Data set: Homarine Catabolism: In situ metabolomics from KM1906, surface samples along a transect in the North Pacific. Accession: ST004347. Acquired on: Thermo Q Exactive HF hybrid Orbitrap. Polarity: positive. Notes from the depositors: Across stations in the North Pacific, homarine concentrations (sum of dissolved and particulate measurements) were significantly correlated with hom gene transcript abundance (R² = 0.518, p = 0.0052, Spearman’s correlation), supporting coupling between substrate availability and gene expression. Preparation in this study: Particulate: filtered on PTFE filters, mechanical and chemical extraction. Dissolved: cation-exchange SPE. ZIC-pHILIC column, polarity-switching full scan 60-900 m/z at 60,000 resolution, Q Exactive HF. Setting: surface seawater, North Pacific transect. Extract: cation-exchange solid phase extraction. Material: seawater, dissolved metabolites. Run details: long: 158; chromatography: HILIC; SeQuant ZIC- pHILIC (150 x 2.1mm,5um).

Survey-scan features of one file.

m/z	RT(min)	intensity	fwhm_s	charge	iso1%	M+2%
189.149	4.20	1.6e4	19	-	-	-
214.984	4.22	1.7e4	7	-	-	-
330.264	4.22	1.7e4	11	-	-	-
227.201	4.22	1.6e4	16	-	-	-
158.081	4.23	2.0e4	16	-	-	-
158.097	4.23	1.7e4	52	-	-	-
456.883	4.23	1.7e4	55	-	-	-
131.162	4.23	1.6e4	29	-	-	-
143.054	4.28	4.0e4	18	-	-	-
475.298	4.28	2.8e4	41	-	-	-
136.051	4.30	2.8e4	34	-	-	-
75.094	4.30	2.1e4	72	-	-	-
210.028	4.30	1.7e4	22	-	-	-
278.211	4.30	1.5e4	36	-	-	-
202.144	4.30	1.5e4	22	-	-	-
139.050	4.31	8.6e4	50	-	-	-
150.085	4.31	2.9e4	44	-	-	-
318.300	4.31	1.7e4	20	-	-	-
300.885	4.31	1.6e4	15	-	-	-
218.073	4.33	3.1e4	42	-	-	-
256.059	4.33	1.8e4	41	-	-	-
138.091	4.33	1.7e4	9	-	-	-
166.144	4.33	1.6e4	8	-	-	-
200.071	4.34	2.3e4	29	-	-	-
356.280	4.34	2.1e4	114	-	-	-
140.959	4.34	2.0e4	38	-	-	-
394.353	4.34	1.7e4	42	-	-	-
288.253	4.36	1.6e4	19	-	-	-
302.305	4.37	2.0e4	41	-	-	-
171.102	4.40	1.7e4	16	-	-	-
359.204	4.42	1.7e4	26	-	-	-
275.175	4.42	1.5e4	17	-	-	-
96.056	4.45	3.9e4	9	-	-	-
249.185	4.45	1.6e4	35	-	-	-
172.039	4.47	3.1e4	41	-	-	-
150.128	4.47	1.6e4	6	-	-	-
108.045	4.48	1.6e4	19	-	-	-
142.004	4.50	1.8e4	10	-	-	-
556.842	4.50	1.6e4	16	-	-	-
140.071	4.51	2.5e4	31	-	-	-
148.034	4.51	2.1e4	16	-	-	-
278.202	4.51	1.6e4	8	-	-	-
405.135	4.53	4.2e4	41	-	-	-
123.055	4.53	1.7e4	17	-	-	-
200.968	4.53	1.6e4	18	-	-	-
482.405	4.53	1.5e4	17	-	-	-
196.091	4.55	2.7e4	46	-	-	-
227.504	4.55	1.8e4	12	-	-	-
284.295	4.56	1.7e4	6	-	-	-
278.903	4.58	3.5e4	55	-	-	-
336.326	4.59	5.5e4	244	-	-	-
384.157	4.59	2.2e4	39	-	-	-
150.055	4.59	2.0e4	23	-	-	-
268.104	4.59	1.9e4	19	-	-	-
185.117	4.59	1.8e4	16	-	-	-
259.169	4.59	1.7e4	8	-	-	-
196.170	4.59	1.7e4	16	-	-	-
273.089	4.61	8.5e4	34	1	18	-
258.170	4.61	2.7e4	25	-	-	-
186.066	4.61	2.7e4	33	-	-	-
112.040	4.61	2.2e4	33	-	-	-
681.484	4.61	1.5e4	7	-	-	-
160.097	4.62	1.9e4	23	-	-	-
86.084	4.62	1.8e4	7	-	-	-
170.118	4.62	1.6e4	18	-	-	-
117.111	4.64	3.4e4	29	-	-	-
273.254	4.64	2.1e4	57	-	-	-
185.154	4.64	1.7e4	7	-	-	-
251.223	4.64	1.6e4	42	-	-	-
130.109	4.65	2.5e4	15	-	-	-
60.058	4.65	2.5e4	72	-	-	-
99.081	4.65	1.8e4	26	-	-	-
131.163	4.67	1.7e4	22	-	-	-
187.999	4.68	2.8e4	12	-	-	-
160.133	4.68	1.8e4	76	-	-	-
262.144	4.70	2.6e4	71	-	-	-
164.054	4.70	2.1e4	34	-	-	-
227.502	4.70	1.9e4	11	-	-	-
98.051	4.70	1.9e4	22	-	-	-
246.134	4.70	1.6e4	11	-	-	-
128.144	4.70	1.6e4	17	-	-	-
191.053	4.72	3.3e4	34	-	-	-
104.037	4.72	1.9e4	73	-	-	-
104.107	4.72	1.8e4	51	-	-	-
125.096	4.72	1.8e4	46	-	-	-
225.134	4.73	2.2e4	165	-	-	-
358.234	4.73	2.1e4	28	-	-	-
318.300	4.73	2.0e4	17	-	-	-
95.019	4.73	1.8e4	18	-	-	-
168.123	4.73	1.5e4	17	-	-	-
246.243	4.75	2.1e4	89	-	-	-
337.330	4.75	1.8e4	13	-	-	-
112.112	4.76	1.6e4	17	-	-	-
166.086	4.78	1.6e4	36	-	-	-
117.066	4.78	1.5e4	7	-	-	-
240.232	4.78	1.5e4	29	-	-	-
227.505	4.79	2.0e4	5	-	-	-
356.881	4.79	2.0e4	57	-	-	-
239.128	4.81	2.2e4	33	-	-	-
425.267	4.81	1.9e4	10	-	-	-
200.128	4.82	4.5e4	78	-	-	-
150.027	4.82	2.3e4	191	-	-	-
153.077	4.82	1.6e4	20	-	-	-
316.188	4.84	1.8e4	38	-	-	-
209.154	4.84	1.7e4	29	-	-	-
230.175	4.84	1.7e4	10	-	-	-
126.128	4.86	1.7e4	19	-	-	-
497.969	4.86	1.6e4	11	-	-	-
65.027	4.86	1.6e4	21	-	-	-
97.042	4.87	5.0e4	26	-	-	-
194.997	4.87	1.9e4	26	-	-	-
115.087	4.87	1.8e4	28	-	-	-
469.938	4.87	1.7e4	17	-	-	-
142.086	4.87	1.6e4	6	-	-	-
339.088	4.89	2.2e4	170	-	-	-
214.984	4.89	1.5e4	36	-	-	-
67.030	4.89	1.5e4	13	-	-	-
141.047	4.90	7.5e4	32	-	-	-
98.049	4.90	3.0e4	25	-	-	-
144.081	4.90	2.5e4	16	-	-	-
88.096	4.90	2.1e4	69	-	-	-
199.049	4.90	2.1e4	48	-	-	-
152.128	4.90	2.0e4	45	-	-	-
120.081	4.90	1.8e4	10	-	-	-
171.102	4.90	1.6e4	14	-	-	-
110.072	4.92	3.4e4	20	-	-	-
227.503	4.92	2.0e4	8	-	-	-
212.165	4.92	2.0e4	28	-	-	-
150.128	4.92	1.8e4	13	-	-	-
120.056	4.93	3.0e4	14	-	-	-
97.051	4.93	3.0e4	16	-	-	-
137.071	4.93	1.9e4	22	-	-	-
108.045	4.93	1.8e4	14	-	-	-
106.066	4.93	1.7e4	17	-	-	-
147.055	4.96	2.4e4	37	-	-	-
196.080	4.96	1.7e4	12	-	-	-
137.057	4.96	1.6e4	6	-	-	-
148.993	4.98	4.8e4	36	-	-	-
194.959	4.98	3.6e4	22	-	-	-
219.047	4.98	2.2e4	108	-	-	-
709.515	4.98	2.1e4	62	-	-	-
228.123	4.98	1.8e4	42	-	-	-
394.352	4.98	1.7e4	17	-	-	-
456.883	4.99	2.7e4	27	-	-	-
432.238	4.99	2.1e4	43	-	-	-
489.010	4.99	1.7e4	5	-	-	-
208.154	4.99	1.5e4	22	-	-	-
552.871	5.01	2.6e4	69	-	-	-
140.082	5.01	1.9e4	14	-	-	-
136.050	5.01	1.9e4	6	-	-	-
105.070	5.01	1.9e4	14	-	-	-
95.019	5.01	1.8e4	23	-	-	-
556.843	5.01	1.6e4	5	-	-	-
312.229	5.03	3.9e4	28	-	-	-
227.201	5.03	2.2e4	48	-	-	-
371.327	5.03	2.0e4	44	-	-	-
123.055	5.03	1.9e4	36	-	-	-
302.305	5.03	1.7e4	44	-	-	-
170.118	5.03	1.6e4	21	-	-	-
192.944	5.04	6.8e4	34	-	-	-
300.998	5.04	5.0e4	30	-	-	-
212.074	5.04	4.9e4	62	-	-	-
277.922	5.04	4.5e4	30	-	-	-
216.096	5.04	2.8e4	10	-	-	-
314.147	5.04	2.5e4	116	-	-	-
184.038	5.04	2.1e4	20	-	-	-
210.113	5.04	1.8e4	18	-	-	-
262.172	5.04	1.8e4	4	-	-	-
409.051	5.04	1.8e4	12	-	-	-
198.149	5.04	1.7e4	24	-	-	-
102.067	5.04	1.5e4	5	-	-	-
154.119	5.06	4.9e4	19	-	-	-
196.957	5.06	4.1e4	23	-	-	-
154.122	5.06	2.0e4	17	-	-	-
485.865	5.06	2.0e4	19	-	-	-
526.432	5.06	2.0e4	8	-	-	-
278.211	5.06	2.0e4	48	-	-	-
239.096	5.06	1.6e4	11	-	-	-
193.095	5.07	1.9e4	13	-	-	-
188.128	5.07	1.7e4	9	-	-	-
100.040	5.09	2.3e4	33	-	-	-
517.105	5.09	2.1e4	21	-	-	-
284.295	5.09	1.7e4	33	-	-	-
195.088	5.10	3.2e4	61	-	-	-
288.253	5.10	1.7e4	8	-	-	-
230.175	5.10	1.6e4	7	-	-	-
257.153	5.12	6.4e4	21	-	-	-
131.043	5.12	5.3e4	23	-	-	-
427.108	5.12	3.3e4	30	-	-	-
570.843	5.12	2.4e4	19	-	-	-
340.348	5.12	2.4e4	58	-	-	-
144.077	5.12	2.2e4	27	-	-	-
385.975	5.12	2.1e4	25	-	-	-
197.097	5.12	2.0e4	14	-	-	-
366.373	5.12	1.9e4	19	-	-	-
378.905	5.12	1.5e4	19	-	-	-
239.081	5.12	1.5e4	6	-	-	-
136.051	5.13	7.7e4	6	-	-	-
285.200	5.13	5.9e4	44	-	-	-
189.066	5.13	5.6e4	83	-	-	-
362.900	5.13	2.5e4	30	-	-	-
428.276	5.13	2.4e4	82	-	-	-
165.139	5.13	2.0e4	20	-	-	-
293.896	5.13	1.8e4	8	-	-	-
450.184	5.15	2.1e4	17	-	-	-
180.102	5.15	2.0e4	89	-	-	-
215.164	5.15	1.6e4	9	-	-	-
160.023	5.15	1.6e4	6	-	-	-
150.128	5.15	1.6e4	7	-	-	-
143.083	5.18	6.7e4	4	-	-	-
359.205	5.18	1.7e4	7	-	-	-
216.020	5.20	4.4e4	24	-	-	-
404.032	5.21	4.0e4	37	-	-	-
358.234	5.21	2.4e4	10	-	-	-
130.065	5.21	2.1e4	10	-	-	-
399.109	5.23	3.4e4	56	-	-	-
140.011	5.23	2.2e4	21	-	-	-
101.079	5.23	1.5e4	7	-	-	-
127.112	5.24	1.6e4	19	-	-	-
280.164	5.24	1.6e4	18	-	-	-
192.138	5.24	1.5e4	19	-	-	-
521.359	5.26	3.7e4	32	-	-	-
234.133	5.26	1.6e4	15	-	-	-
334.310	5.27	2.0e4	99	-	-	-
482.405	5.27	1.9e4	15	-	-	-
218.211	5.27	1.8e4	45	-	-	-
208.181	5.27	1.8e4	56	-	-	-
157.170	5.27	1.7e4	33	-	-	-
160.133	5.27	1.7e4	11	-	-	-
183.186	5.29	2.2e4	34	-	-	-
141.983	5.29	2.1e4	166	-	-	-
181.014	5.29	2.1e4	8	-	-	-
153.077	5.29	1.8e4	18	-	-	-
134.118	5.29	1.7e4	7	-	-	-
338.056	5.29	1.6e4	6	-	-	-
420.332	5.30	4.6e4	11	-	-	-
98.090	5.30	3.5e4	6	-	-	-
123.941	5.30	2.9e4	30	-	-	-
137.107	5.30	2.3e4	184	-	-	-
113.071	5.30	2.0e4	62	-	-	-
150.091	5.30	1.9e4	8	-	-	-
157.097	5.30	1.8e4	13	-	-	-
213.093	5.30	1.7e4	19	-	-	-
113.060	5.30	1.7e4	18	-	-	-
189.149	5.30	1.6e4	17	-	-	-
198.128	5.32	3.2e4	112	-	-	-
227.506	5.32	2.5e4	17	-	-	-
117.066	5.32	2.5e4	30	-	-	-
239.128	5.32	2.5e4	29	-	-	-
104.107	5.32	2.1e4	22	-	-	-
264.159	5.32	1.9e4	25	-	-	-
184.038	5.32	1.7e4	14	-	-	-
135.117	5.32	1.6e4	10	-	-	-
202.144	5.32	1.6e4	4	-	-	-
187.126	5.33	2.3e4	46	-	-	-
709.515	5.33	2.1e4	19	-	-	-
489.010	5.33	1.7e4	21	-	-	-
153.091	5.33	1.6e4	9	-	-	-
146.117	5.33	1.5e4	16	-	-	-
84.057	5.35	3.4e4	63	-	-	-
132.066	5.35	2.0e4	32	-	-	-
168.123	5.35	1.5e4	11	-	-	-
136.102	5.35	1.5e4	7	-	-	-
207.018	5.36	5.2e4	141	-	-	-
187.050	5.36	2.4e4	42	-	-	-
95.069	5.36	2.1e4	5	-	-	-
185.154	5.36	1.8e4	12	-	-	-
215.164	5.36	1.7e4	12	-	-	-
108.045	5.36	1.5e4	13	-	-	-
113.079	5.36	1.5e4	10	-	-	-
127.050	5.38	4.2e4	43	-	-	-
141.508	5.38	3.1e4	9	-	-	-
356.279	5.38	2.7e4	7	-	-	-
139.112	5.38	2.1e4	33	-	-	-
160.097	5.38	1.9e4	30	-	-	-
425.267	5.38	1.8e4	28	-	-	-
185.117	5.38	1.6e4	6	-	-	-
342.107	5.39	4.8e4	16	-	-	-
208.934	5.39	2.7e4	28	-	-	-
165.139	5.39	2.2e4	10	-	-	-
221.137	5.39	1.5e4	9	-	-	-
286.212	5.41	3.6e4	16	-	-	-
680.480	5.41	2.5e4	50	-	-	-
460.269	5.41	1.5e4	19	-	-	-
151.091	5.42	5.4e4	30	-	-	-
343.154	5.42	2.7e4	43	-	-	-
469.938	5.42	2.3e4	4	-	-	-
209.013	5.42	2.0e4	82	-	-	-
134.090	5.44	7.5e4	31	-	-	-
339.088	5.44	2.2e4	17	-	-	-
63.064	5.44	1.5e4	12	-	-	-
186.149	5.44	1.5e4	5	-	-	-
141.113	5.46	8.5e4	14	-	-	-
226.160	5.46	7.2e4	23	-	-	-
319.055	5.46	5.8e4	38	-	-	-
180.096	5.46	5.2e4	28	-	-	-
208.127	5.47	5.5e4	327	-	-	-
162.055	5.47	4.1e4	26	-	-	-
265.177	5.47	2.9e4	22	-	-	-
73.065	5.49	4.7e4	6	-	-	-
493.327	5.49	2.6e4	15	-	-	-
128.071	5.49	2.6e4	10	-	-	-
123.056	5.49	2.3e4	8	-	-	-
97.992	5.49	1.9e4	5	-	-	-
212.074	5.50	6.7e4	21	-	-	-
97.051	5.50	3.7e4	5	-	-	-
84.081	5.50	2.7e4	21	-	-	-
188.128	5.50	2.3e4	16	-	-	-
65.027	5.50	1.7e4	5	-	-	-
424.263	5.52	5.4e4	320	-	-	-
360.180	5.52	3.5e4	42	-	-	-
140.143	5.52	3.4e4	77	-	-	-
106.066	5.52	2.4e4	5	-	-	-
126.074	5.52	2.0e4	9	-	-	-
199.144	5.52	1.6e4	24	-	-	-
96.056	5.53	3.2e4	27	-	-	-
243.207	5.53	2.8e4	26	-	-	-
709.515	5.53	2.5e4	6	-	-	-
105.070	5.53	1.7e4	12	-	-	-
182.109	5.55	5.5e4	22	-	-	-
384.358	5.56	4.4e4	20	-	-	-
133.084	5.56	4.4e4	32	-	-	-
324.217	5.56	2.7e4	149	-	-	-
289.248	5.56	2.7e4	59	-	-	-
312.229	5.56	2.6e4	6	-	-	-
178.123	5.56	2.2e4	36	-	-	-
394.352	5.56	1.8e4	9	-	-	-
111.067	5.58	3.6e4	17	-	-	-
225.134	5.58	2.7e4	10	-	-	-
71.069	5.58	2.6e4	51	-	-	-
91.051	5.58	2.3e4	7	-	-	-
227.507	5.59	3.3e4	13	-	-	-
126.066	5.59	2.3e4	33	-	-	-
96.077	5.59	2.1e4	29	-	-	-
193.095	5.61	2.2e4	21	-	-	-
137.107	5.61	1.9e4	11	-	-	-
93.058	5.61	1.9e4	10	-	-	-
98.091	5.62	7.8e4	20	-	-	-
144.084	5.62	6.4e4	21	-	-	-
60.058	5.62	3.5e4	11	-	-	-
388.212	5.62	3.0e4	89	-	-	-
225.066	5.62	3.0e4	12	-	-	-
120.056	5.64	3.5e4	13	-	-	-
208.170	5.64	2.3e4	78	-	-	-
63.064	5.64	1.6e4	4	-	-	-
140.059	5.65	8.0e4	15	-	-	-
136.022	5.65	7.8e4	101	-	-	-
108.045	5.65	2.3e4	6	-	-	-
130.065	5.65	2.0e4	67	-	-	-
382.877	5.67	2.9e4	13	-	-	-
113.079	5.67	2.4e4	18	-	-	-
140.641	5.68	4.3e4	21	-	-	-
141.508	5.68	4.1e4	16	-	-	-
228.232	5.68	3.3e4	55	-	-	-
110.060	5.68	2.5e4	29	-	-	-
199.049	5.68	2.5e4	29	-	-	-
79.042	5.68	2.2e4	17	-	-	-
80.050	5.70	8.9e4	7	-	-	-
119.061	5.70	7.0e4	29	-	-	-
139.052	5.70	7.0e4	33	-	-	-
216.095	5.70	4.0e4	89	-	-	-
227.504	5.70	3.5e4	17	-	-	-
78.034	5.70	2.8e4	32	-	-	-
68.050	5.70	2.7e4	29	-	-	-
399.891	5.70	2.7e4	14	-	-	-
209.013	5.70	2.6e4	45	-	-	-
334.310	5.70	2.0e4	5	-	-	-
143.081	5.71	5.7e4	30	-	-	-
120.081	5.71	4.5e4	15	-	-	-
357.099	5.71	3.6e4	47	-	-	-
288.290	5.71	3.2e4	83	-	-	-
312.229	5.71	2.4e4	5	-	-	-
85.051	5.71	2.1e4	8	-	-	-
98.091	5.73	8.8e4	7	-	-	-
196.108	5.73	7.5e4	26	-	-	-
340.268	5.73	7.2e4	252	-	-	-
200.133	5.73	4.8e4	27	-	-	-
536.165	5.73	3.6e4	42	-	-	-
248.164	5.73	3.0e4	132	-	-	-
62.982	5.74	7.7e4	17	-	-	-
188.128	5.74	3.4e4	18	-	-	-
493.328	5.74	2.8e4	27	-	-	-
186.185	5.74	2.2e4	7	-	-	-
353.936	5.76	3.8e4	28	-	-	-
71.069	5.76	3.2e4	14	-	-	-
202.180	5.76	2.9e4	35	-	-	-
120.056	5.76	2.4e4	30	-	-	-
88.096	5.76	1.9e4	6	-	-	-
249.185	5.76	1.8e4	13	-	-	-
358.201	5.78	7.0e4	77	-	-	-
105.045	5.78	4.1e4	20	-	-	-
243.207	5.79	3.2e4	15	-	-	-
178.123	5.79	2.7e4	19	-	-	-
125.096	5.79	2.2e4	53	-	-	-
121.072	5.81	3.1e4	20	-	-	-
286.212	5.81	2.9e4	36	-	-	-
709.515	5.81	2.7e4	23	-	-	-
155.107	5.81	2.5e4	34	-	-	-
115.076	5.81	2.4e4	8	-	-	-
401.887	5.81	2.3e4	4	-	-	-
